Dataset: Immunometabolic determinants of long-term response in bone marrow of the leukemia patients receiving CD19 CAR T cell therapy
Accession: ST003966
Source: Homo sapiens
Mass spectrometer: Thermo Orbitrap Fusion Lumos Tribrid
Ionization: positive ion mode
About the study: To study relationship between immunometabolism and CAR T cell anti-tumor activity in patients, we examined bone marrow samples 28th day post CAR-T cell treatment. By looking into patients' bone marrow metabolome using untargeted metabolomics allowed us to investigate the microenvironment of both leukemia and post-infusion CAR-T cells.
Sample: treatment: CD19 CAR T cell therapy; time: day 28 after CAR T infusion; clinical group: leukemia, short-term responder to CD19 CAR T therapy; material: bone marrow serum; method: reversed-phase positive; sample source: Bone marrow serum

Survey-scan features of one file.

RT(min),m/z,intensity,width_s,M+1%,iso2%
0.94,869.823,4.3e6,4,-,-
0.94,680.869,3.8e6,4,18,-
0.94,971.804,3.5e6,4,39,-
0.94,544.894,3.4e6,4,-,-
0.94,748.856,3.3e6,5,28,-
0.94,612.882,3.2e6,4,-,-
0.94,816.844,2.8e6,5,29,-
0.94,476.907,2.7e6,5,22,-
0.94,1039.791,2.4e6,4,50,-
0.94,691.867,2.2e6,4,-,-
0.94,775.829,2.0e6,4,-,-
0.94,639.855,1.6e6,4,-,-
0.94,657.873,1.6e6,3,-,-
0.94,979.791,1.4e6,3,-,-
0.94,934.806,1.4e6,5,-,-
0.94,632.370,1.2e6,4,53,-
0.94,1013.784,1.1e6,6,65,-
0.94,1047.779,9.7e5,3,-,-
0.94,858.826,9.7e5,3,-,-
0.94,508.858,9.1e5,3,-,-
0.94,614.881,6.7e5,3,-,-
0.94,970.799,6.7e5,3,-,-
0.95,631.868,5.5e6,5,12,-
0.95,835.830,5.1e6,4,21,-
0.95,801.836,4.9e6,4,17,-
0.95,937.810,4.1e6,4,-,-
0.95,903.817,3.9e6,4,24,-
0.95,1005.797,3.9e6,4,-,-
0.95,884.831,2.7e6,4,-,-
0.95,827.842,2.4e6,3,-,-
0.95,809.823,2.3e6,3,-,-
0.95,173.078,2.3e6,10,-,-
0.95,843.816,2.3e6,4,-,-
0.95,1107.778,2.2e6,3,49,-
0.95,741.836,2.1e6,3,-,-
0.95,793.847,2.0e6,3,38,-
0.95,725.860,2.0e6,3,-,-
0.95,707.842,1.9e6,3,-,-
0.95,759.854,1.9e6,3,-,-
0.95,1073.785,1.9e6,5,-,-
0.95,861.834,1.8e6,5,-,-
0.95,945.798,1.7e6,3,-,-
0.95,768.344,1.7e6,4,61,-
0.95,673.848,1.7e6,4,-,-
0.95,802.338,1.7e6,3,49,-
0.95,734.350,1.6e6,4,-,-
0.95,895.828,1.6e6,3,-,-
0.95,877.810,1.5e6,3,-,-
0.95,700.356,1.5e6,3,67,-
0.95,911.803,1.5e6,4,-,-
0.95,904.319,1.4e6,3,67,-
0.95,1175.765,1.4e6,3,59,-
0.95,938.312,1.2e6,3,-,-
0.95,171.063,1.2e6,9,-,-
0.95,201.073,1.0e6,7,-,-
0.95,1209.758,1.0e6,3,-,-
0.95,195.099,1.0e6,8,-,-
0.95,848.794,9.8e5,3,-,-
0.95,972.306,9.7e5,3,142,-
0.95,1081.772,9.5e5,3,-,-
0.95,1040.293,9.1e5,3,130,-
0.95,1006.300,8.8e5,3,-,-
0.95,1277.745,8.0e5,2,-,-
0.95,902.810,7.1e5,3,-,-
0.95,1086.120,6.6e5,2,-,-
0.96,133.097,2.9e6,6,-,-
0.96,116.071,2.7e6,7,-,-
0.96,952.818,2.1e6,5,-,-
0.96,870.324,1.9e6,3,-,-
0.96,1141.772,1.7e6,3,-,-
0.96,1020.806,1.4e6,4,-,-
0.96,584.986,1.3e6,4,-,-
0.96,1099.789,1.3e6,3,-,-
0.96,788.948,1.1e6,4,-,-
0.96,915.872,8.6e5,3,-,-
0.96,692.368,7.7e5,3,-,-
0.96,893.825,7.7e5,4,-,-
0.96,1116.777,7.5e5,3,-,-
0.96,181.084,6.8e5,5,-,-
0.97,1179.276,2.8e6,3,-,-
0.97,393.083,2.7e6,8,31,-
0.97,997.810,2.2e6,4,-,-
0.97,1065.797,2.2e6,3,-,-
0.97,802.964,2.0e6,4,-,-
0.97,1161.769,1.8e6,2,-,-
0.97,922.883,1.4e6,2,-,-
0.97,720.961,1.4e6,4,-,-
0.97,711.912,1.3e6,2,-,-
0.97,684.926,1.2e6,4,-,-
0.97,1274.746,1.0e6,4,-,-
0.97,745.906,1.0e6,3,-,-
0.97,813.893,9.3e5,3,-,-
0.97,1048.791,8.5e5,2,-,-
0.97,723.856,8.3e5,5,-,-
0.97,1088.794,7.8e5,4,-,-
0.97,115.087,7.5e5,7,-,-
0.98,1212.767,5.5e6,3,-,-
0.98,191.077,5.1e6,6,-,-
0.98,1043.302,5.0e6,4,95,-
0.98,813.333,4.3e6,3,70,-
